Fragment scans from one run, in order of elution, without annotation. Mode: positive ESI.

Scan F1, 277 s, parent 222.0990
222.1021/1000|104.0475/394|119.0597/370|105.0683/362|207.0267/297|76.0795/236|119.0187/228|139.0066/219|209.0153/215|193.1239/195|193.0890/191|190.0247/183|156.9690/179|105.0515/175|184.0770/175|118.0522/171|137.0097/171|133.9702/163|107.0829/146|132.0923/142|120.0610/134|179.9044/134|101.9494/130|89.1058/118|198.0059/110|95.0874/106|181.9847/49

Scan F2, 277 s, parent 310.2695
155.1082/1000|109.1016/762|165.1656/459|237.1877/406|97.1067/378|141.1524/357|123.1181/308|72.9543/270|93.0046/260|105.0677/260|156.1122/260|201.0844/260|99.0542/254|96.0894/249|50.9740/243|284.1537/238|310.2721/238|118.1266/232|214.1256/232|251.0785/232|194.0653/222|100.1167/216|181.0594/211|183.0682/211|280.0952/211|58.9243/200|146.0946/200|169.2055/200|175.1494/200|268.8840/200|111.0843/195|266.1430/189|224.0979/184|279.1866/151|246.0921/135|207.0293/124

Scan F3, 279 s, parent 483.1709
250.1786/1000|253.0837/758|251.1818/318|254.0850/175|167.0222/96|252.1823/82|173.1323/76|476.8173/74|336.2051/70|241.0414/68|107.0860/67|271.0928/67|160.1241/66|179.9870/66|196.0835/66|449.2934/64|188.1006/63|287.0464/63|137.0166/61|209.2231/61|209.0907/59|255.0945/56|414.9833/56|153.0831/55|253.1264/55|171.0175/53|208.0932/53|397.2278/52|132.9009/51|144.0975/49|148.1612/49|181.9107/49|181.9631/49|249.8249/49|252.9712/49|117.0551/48

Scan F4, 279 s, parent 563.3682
248.0851/1000|272.8345/951|316.8964/951|213.0958/935|375.9641/935|359.1788/871|438.2038/854|458.8911/822|250.1868/806|343.9238/806|185.0069/758|185.0963/742|198.8973/742|421.2999/726|153.0733/709|232.1269/709|429.2619/709|331.7276/693|376.9759/693|426.0564/693|332.8886/677|335.1949/677|359.8732/677|416.8302/677|254.0773/661|274.0259/661|451.8960/661|306.0670/645|321.9262/645|273.1601/613|551.5388/613|445.2986/597|287.0532/580|284.8822/564|458.5036/564|358.1083/548

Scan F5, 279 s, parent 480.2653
250.1779/1000|253.0830/666|251.1784/198|254.0851/62|213.0929/61|189.2324/47|185.0692/43|151.0020/41

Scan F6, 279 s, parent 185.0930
152.0633/1000|141.0656/807|115.0524/554|100.9570/530|153.0681/530|171.0747/488|127.0604/482|169.0670/482|128.0639/434|157.0911/355|154.0788/343|129.0694/295|99.1235/283|142.0713/283|166.0488/283|170.0013/277|101.9091/271|133.1029/271|155.0520/271|103.0577/259|116.9668/259|131.0466/259|165.0628/247|150.0496/241|144.0569/235|170.0715/235|130.0709/223|96.0816/217|185.0963/217|151.0534/205|94.9786/193

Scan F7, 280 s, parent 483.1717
253.0821/1000|250.1759/251|251.1788/128|254.0853/78|271.0927/54|252.1828/45|287.0599/45|185.1829/40

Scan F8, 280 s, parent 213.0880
153.0669/1000|152.0651/924|141.0699/600|117.0637/571|142.0738/552|129.0672/514|169.0583/495|157.0611/467|211.0715/457|183.9148/448|155.0620/438|197.0658/428|128.0645/419|181.0621/419|115.0503/381|154.0751/381|168.0837/381|170.0713/381|165.0664/371|107.0890/343|195.0759/333|163.0488/324|167.9160/295|186.0887/295|45.0186/286|213.0900/286|183.0871/181|120.0565/162|153.0930/105|153.9808/105

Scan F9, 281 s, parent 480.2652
253.0840/1000|250.1774/578|251.1803/213|254.0861/133|271.0937/107|115.0546/101|170.0736/66|155.0871/62|185.0957/62|153.0700/52|247.1204/51|171.0795/49|243.0634/48|287.0654/41|141.8770/40

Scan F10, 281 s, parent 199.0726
153.0692/1000|152.0613/840|154.0723/753|129.0740/680|170.0754/440|106.9963/400|141.0673/393|115.0567/380|155.0819/380|171.0903/353|86.0972/333|126.9729/333|128.0622/333|127.0564/327|174.9756/313|151.0537/307|186.0982/307|109.8521/300|73.9402/287|181.0609/273|108.9486/213|185.1044/213|156.0832/207|81.9577/187|79.9093/180|179.0590/180|135.1406/173|153.1078/87

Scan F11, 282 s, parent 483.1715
253.0829/1000|250.1783/206|254.0870/198|271.0930/89|251.1818/87

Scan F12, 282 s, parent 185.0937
152.0610/1000|153.0693/592|141.0701/490|115.0571/431|169.0619/240|151.0532/229|128.0575/226|154.0779/226|158.0979/188|168.0537/176|49.9883/173|127.0536/164|142.0719/152|149.9374/152|114.9713/144|149.0273/144|117.0227/138|116.0608/135|144.0592/135|129.8712/132|144.0879/132|47.0495/126|170.0781/126|143.0433/120|152.0333/120|96.9321/117|156.0997/117|97.9922/114|155.0595/114|140.9538/111|171.0746/109|133.9400/106

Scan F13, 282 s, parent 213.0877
152.0608/1000|153.0676/926|128.0646/500|115.0548/441|169.0658/411|170.0688/386|127.0648/287|155.0942/267|171.0981/248|142.0746/243|165.0653/243|118.0628/233|197.0646/233|155.0540/223|181.0669/218|141.0696/213|154.0672/208|79.0204/193|185.0989/183|117.0679/173|165.0908/173|78.0239/168|130.0640/168|73.9590/163|166.0769/163|168.0526/163|151.0557/153|155.1550/153|182.0650/139|180.0617/134|171.0746/99

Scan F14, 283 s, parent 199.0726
152.0611/1000|153.0683/810|128.0625/523|127.0603/247|157.0645/241|169.0622/239|126.0391/233|115.0524/214|185.0949/195|129.0674/192|84.9503/173|80.0908/171|101.9311/146|137.9709/144|129.0173/133|140.0453/130|171.0706/130|123.0362/127|138.9589/127|145.0737/127|150.0420/127|182.0702/125|181.0643/122|103.0514/119|162.0741/117|154.0799/114|156.9686/114|172.0860/114|181.0690/114|155.0494/111|180.0722/111|150.9601/108|142.0590/106|186.1012/103|155.0841/98|170.0746/98

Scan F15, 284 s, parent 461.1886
115.0552/1000|185.0971/998|153.0720/734|199.0747/460|181.0638/432|171.0778/401|155.0859/289|231.1005/287|170.0702/258|213.0933/243|154.0744/217|152.0689/207|266.1685/207|128.0621/204|133.0605/204|362.2669/199|157.0665/196|232.1068/189|363.2740/165|220.1699/160|198.0641/150|194.0899/147|337.7500/147|163.9495/145|129.0679/142|219.1758/142|220.1906/142|62.9856/140|323.2627/140|109.1106/134|271.0845/134|90.8860/129|176.8126/129|134.9900/127|143.0853/127|109.0669/121

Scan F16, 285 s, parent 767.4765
537.3848/1000|408.8182/431|299.0695/356|613.8839/356|390.9879/322|503.8125/308|749.3251/308|179.0852/301|249.9408/281|696.5775/274|677.3127/260|506.8864/247|359.2195/240|597.1779/240|226.9519/233|250.1674/233|538.3871/226|249.1233/219|394.8543/219|337.1283/212|520.7822/212|536.4506/212|638.0997/212|539.4004/205|603.9481/205|211.1328/199|426.9063/185|472.0863/178|395.3171/171|324.8820/158|711.1356/158|389.1796/151|476.7510/144|403.9152/123|535.6534/110|553.9474/82

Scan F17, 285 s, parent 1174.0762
253.0814/1000|943.9910/664|183.8253/418|771.1610/402|532.8976/394|163.0739/377|320.1629/377|945.1130/369|1006.6610/369|429.9384/361|853.8644/361|819.2166/320|254.0862/312|259.1077/312|334.8336/287|898.7397/287|944.9896/287|336.2408/279|665.8056/262|911.0376/262|945.5292/262|281.1882/254|657.7668/254|272.0914/246|672.1014/246|947.0170/238|416.3012/205|938.7296/188|1002.8818/188|297.3132/164|881.9800/156|647.7592/148|250.1768/139|790.9633/139|806.7711/139|933.0790/139

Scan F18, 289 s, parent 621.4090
621.4178/1000|142.9576/126|182.0033/113|208.0242/104|329.1080/104|386.9727/102|618.3757/100|316.8962/98|307.1856/95|323.9218/95|364.1143/87|592.4072/87|185.1178/82|506.9096/82|471.2053/80|502.3223/80|477.7997/78|337.8016/76|497.1521/72|404.9406/69|458.5289/69|537.4016/67|541.1593/63|490.0020/61|618.2916/56|54.9479/54|337.8455/52|375.0074/50|520.1428/50|595.1912/48|469.1855/43|533.2845/43|462.8736/37|475.5184/37|488.8263/33|509.8536/30

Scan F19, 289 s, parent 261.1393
132.9376/1000|101.9513/859|197.0238/766|202.0761/703|248.9415/641|127.9165/609|128.0626/562|181.9818/516|247.1422/500|189.1392/469|194.8145/78

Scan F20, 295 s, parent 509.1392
167.0863/1000|216.9521/542|509.1448/534|198.1258/254|166.0716/250|165.0703/242|343.9232/212|107.9370/197|129.9663/189|247.8809/182|162.8986/178|317.8745/178|413.9939/174|107.9701/170|153.0640/170|193.1317/170|216.9010/170|74.8878/167|315.1868/167|450.8085/167|162.0715/159|215.9318/155|266.2010/151|322.0121/151|354.8983/151|366.0077/151|168.0898/148|181.0912/148|323.0015/144|312.0265/140|324.0468/140|444.9661/136|245.0593/133|248.0063/133|269.0239/133|286.0049/133

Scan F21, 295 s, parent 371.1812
303.1219/1000|304.1283/421|209.0824/371|371.1826/201|210.0922/165|107.9680/153|286.1003/153|273.8871/130|241.1120/124|359.2611/121|184.0738/119|211.1243/114|214.0669/110|96.0386/108|177.1012/105|83.9717/101|187.0589/101|203.7629/101|256.0635/92|183.0841/89|305.0992/89|156.0622/87|196.1110/87|258.1060/87|281.7360/87|100.0310/82|259.1174/82|369.2992/82|144.9467/80|94.0651/78|193.0583/78|214.9152/78|259.0886/78|120.0782/76|163.1019/76|114.8535/73

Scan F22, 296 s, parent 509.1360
167.0854/1000|509.1367/206|168.0871/177|216.9509/173|276.1743/173|161.9422/149|116.1457/132|374.9951/132|173.0978/121|48.9830/113|133.0865/113|242.7713/113|164.9141/111|258.9186/111|121.0637/109|409.9295/109|95.0696/106|140.8236/106|165.0649/106|72.0238/102|191.1049/99|313.0172/99|361.0135/99|235.1076/97|447.7621/97|135.1518/95|180.0881/92|248.1377/92|272.1800/92|153.0680/90|260.1820/90|275.9527/90|298.0067/90|327.1028/90|96.0834/87|146.0894/87

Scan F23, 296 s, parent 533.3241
533.3253/1000|375.8242/405|262.1376/353|400.1199/327|530.2542/327|367.7993/294|487.3154/294|338.8883/288|363.7756/281|266.1196/274|242.1483/268|251.0653/268|213.1069/261|429.2988/261|345.1273/235|271.1531/229|257.1474/222|531.3088/222|267.9768/209|429.2493/209|255.9933/203|277.9003/203|294.8165/203|286.8872/190|397.9649/190|483.3882/190|272.1602/183|434.2617/183|529.8372/177|477.2160/137|325.8441/118|315.1018/111

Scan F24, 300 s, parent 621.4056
621.4100/1000|619.3983/280|467.4193/260|407.8333/252|351.4312/220|517.1691/193|242.9470/189|459.8636/189|465.0212/189|538.4169/189|123.1224/185|393.3059/169|134.9762/161|413.2615/161|237.7952/157|280.0782/157|316.7827/154|442.4802/154|376.3459/150|176.9689/146|194.8867/146|348.1108/146|364.9996/146|376.8480/146|603.6651/142|329.1981/134|352.8954/134|489.3058/130|339.9926/126|567.9390/126|211.1273/118|335.0744/118|402.8364/118|522.0554/118|538.1398/118|313.1832/110

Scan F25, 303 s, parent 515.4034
176.1075/1000|296.2234/344|313.2116/319|220.1260/313|120.9523/307|154.8638/288|143.0148/276|155.0224/276|281.0320/276|201.9376/270|301.0940/264|331.3651/264|225.0642/258|296.8026/245|270.9015/233|140.1398/227|341.0948/209|297.0976/203|129.0627/196|174.9019/190|273.1797/184|303.1490/172|345.9532/160|354.2729/160|180.9442/153|195.1537/147|197.1272/117|205.0466/68|178.8806/55

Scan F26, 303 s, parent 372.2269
129.0694/1000|240.0844/509|207.0836/428|246.1109/391|147.0730/385|195.0981/385|178.0757/366|271.1092/354|142.0714/348|242.1203/348|303.1317/348|179.0818/329|105.0724/323|149.0978/311|150.0594/311|270.0949/311|115.0012/304|195.0536/304|165.0705/298|171.0279/298|267.1310/292|158.8923/286|177.9926/286|187.0375/286|220.0906/286|241.1094/286|176.9055/273|179.0350/273|205.1150/273|254.2486/273|131.0785/261|221.0952/261|150.1179/255|208.0157/255|190.0821/248|258.1704/248

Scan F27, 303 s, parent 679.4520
650.4888/1000|298.8912/945|552.7361/888|438.1955/815|298.1003/796|383.8158/796|611.4909/759|477.8783/703|442.0286/667|471.1883/629|639.2228/629|644.4115/629|475.2756/574|501.8945/574|553.1058/574|570.4897/574|591.3907/574|463.3108/555|628.2947/555|200.8897/518|521.1423/518|672.6500/518|343.3445/500|291.1916/481|326.2007/463|583.7678/463|559.1654/444|539.9426/426|245.0286/407|343.1823/407|591.3181/407|615.8248/389|105.9386/315|379.4454/296

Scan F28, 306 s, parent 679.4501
216.9306/1000|572.5640/841|496.6508/810|634.1501/810|421.8841/794|221.0097/777|261.9062/777|491.1526/762|616.8424/746|442.7736/714|120.9895/698|360.8781/698|487.3269/698|629.3325/698|670.1381/698|149.0977/667|675.8126/667|284.9930/651|564.0565/651|638.1863/635|361.8921/619|490.4559/619|546.0784/619|408.0225/587|473.4677/587|483.9714/587|660.0211/587|331.2274/571|439.8759/571|470.1862/571|512.8016/571|677.3602/555|164.8275/540|331.0680/524|501.5153/524|634.2854/524

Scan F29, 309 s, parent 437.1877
437.1940/1000|169.0501/589|129.9892/448|353.0078/440|373.3711/433|347.2055/418|239.0215/396|309.0863/388|399.1738/381|259.0056/366|324.2264/366|324.1942/351|350.1863/351|237.1175/343|302.9926/336|104.0643/321|134.0944/321|346.0605/306|353.3369/306|136.0746/299|178.9950/299|322.3619/299|347.8066/291|303.1195/284|361.2714/284|173.0955/276|184.9635/276|213.0434/276|400.8138/276|202.0988/269|368.8276/269|230.0965/261|240.9208/261|249.0703/261|351.1927/261|353.1648/261

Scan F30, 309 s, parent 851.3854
437.1942/1000|438.2006/682|513.9742/151|303.1275/140|541.1223/135|335.2130/127|523.0339/127|465.3005/121|620.8878/121|170.0505/113|440.1891/108|593.7694/108|808.0048/108|436.2891/105|158.0954/102|651.3671/100|762.1628/100|627.7956/97|756.9297/97|184.9933/94|437.1293/94|439.2107/94|152.1585/92|712.7885/92|56.0675/89|436.1770/89|439.1833/89|552.9417/89|534.8300/86|571.6642/86|424.4267/84|537.3739/84|547.8101/84|209.8799/81|449.8925/81|530.7321/81

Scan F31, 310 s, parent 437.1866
303.1188/1000|229.0435/361|143.9442/348|209.8650/348|233.9067/329|352.8275/329|417.2843/297|205.0603/290|231.8867/290|259.0969/290|390.2795/284|311.2870/277|59.0647/271|292.9704/271|167.8047/264|185.1147/264|199.1242/264|357.2190/264|162.9162/258|276.9057/258|135.0708/252|191.0735/252|302.2651/252|215.0930/245|228.2339/245|233.0673/245|419.1689/245|272.8962/239|132.9878/219|206.9285/219|322.9475/219|414.8849/219|338.1448/206|268.7462/200|213.0952/193|84.9778/187

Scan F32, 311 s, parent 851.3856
437.1918/1000|438.1976/283|439.2074/134|303.1211/88|304.1268/56|104.9512/41

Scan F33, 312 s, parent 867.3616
453.1645/1000|454.1668/440|455.1672/157|437.2038/65|444.1642/50|438.3152/49|458.1828/47|391.3381/46|759.9869/44|273.1890/41|299.0143/41|452.0303/41|454.3141/41|332.4086/40

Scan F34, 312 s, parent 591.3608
591.3686/1000|545.3617/366|546.3535/224|97.0221/216|119.0877/203|178.1169/190|359.1288/185|150.9233/181|141.0859/168|350.8451/168|442.3833/164|589.3097/164|175.1358/159|231.2386/159|438.1975/159|400.7930/151|439.1990/151|548.3727/151|135.0755/147|197.1156/147|437.1819/147|506.1964/147|391.3617/142|545.3280/138|175.0858/134|302.1718/134|523.4562/134|286.9210/129|294.9053/129|402.4204/129|137.1118/121|181.0991/108|487.3303/108|546.4076/108|488.3282/99|234.2965/95

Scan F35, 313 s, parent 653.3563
437.1910/1000|438.1971/336|522.1469/112|223.1181/94|439.1881/94|165.0854/90|161.0064/88|185.0850/84|257.9523/84|440.4346/82|342.0614/78|207.1319/76|123.9496/74|293.2124/74|294.2836/74|437.2699/70|492.7718/70|328.4072/66|496.8760/66|266.8864/64|465.1794/64|387.2148/62|202.8943/56|440.3051/56|632.3257/56|563.9797/54|292.8513/52|507.2358/52|521.1364/50|158.9672/48|244.1439/48|441.8308/46|443.2796/46|549.1980/46|272.9324/40|398.6919/40

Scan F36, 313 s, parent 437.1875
437.1929/1000|303.1172/68|126.0237/62|119.0893/57|274.0391/57|288.8432/56|286.8441/51|133.0639/50|243.0479/50|135.0804/49|188.0282/49|238.1976/49|304.1195/49|105.0698/47|257.1193/47|119.1054/46|155.0001/44|293.0734/44|288.9312/43|169.0579/42|125.0292/41|296.9844/41|101.0610/39|277.0622/39|392.1506/39|200.9433/38|266.9261/38|379.1896/38|206.0796/37|279.8387/37|349.1555/36|159.9428/35|224.9120/35|226.2363/35|324.8756/35|407.1708/35

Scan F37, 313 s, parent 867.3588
453.1646/1000|454.1690/162|455.1633/132|456.1574/87|437.1976/85|450.8177/64|509.7864/52|751.1530/52|237.0440/48|702.6912/46|250.8515/45|419.1252/44|658.0797/44|107.9620/42|167.1740/42|326.8265/42|455.2872/42|562.1675/42|450.8558/41

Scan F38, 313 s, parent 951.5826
437.1951/1000|438.1917/500|439.2019/250|520.0659/236|533.9836/231|184.1740/212|435.8446/212|645.2403/198|226.7485/193|437.3084/193|332.8341/189|400.8857/189|704.5284/189|446.8582/179|686.1176/179|810.8711/175|404.8647/170|614.3883/170|153.0930/165|223.1543/160|829.3442/160|537.4018/156|741.3823/156|300.9559/151|402.0542/151|428.9453/146|538.2927/146|668.9281/146|684.1586/146|369.9294/141|580.1091/141|401.6671/137|459.0706/137|949.2438/137|440.1976/132|496.7708/132

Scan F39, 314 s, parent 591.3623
437.2086/1000|545.3631/987|393.4839/777|315.3181/763|287.1577/658|459.4758/632|313.8742/618|263.0381/605|140.9917/592|190.9227/566|227.0783/566|119.0967/553|300.0760/553|488.3338/553|247.0704/539|436.7634/539|339.2007/526|367.0143/526|437.1794/526|132.9858/513|423.8366/487|303.1629/474|393.2155/460|303.1282/434|351.8570/434|396.6607/434|461.8082/434|546.3717/434|344.9877/421|438.2024/408|251.0407/395|170.2193/382|330.8581/382|333.1029/382|473.0869/382|282.8936/342

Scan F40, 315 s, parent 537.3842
74.0172/1000|338.2809/929|437.7660/893|255.9300/875|183.0734/786|401.2281/714|148.9398/679|275.9399/679|396.3076/661|435.7777/643|374.9263/607|333.8513/589|47.9811/571|122.0910/571|353.0225/571|240.0194/554|344.2225/554|181.0565/536|244.2158/518|369.1447/518|290.0688/500|503.8310/482|341.0284/464|323.2307/447|437.1823/447|437.2456/411|374.8107/375|314.1702/357|508.7304/322|247.0921/196

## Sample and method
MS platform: maXis
Run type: standard
Extract: methanol
Dose: 10 µM
Project: NIH Pharmacologically Active Library
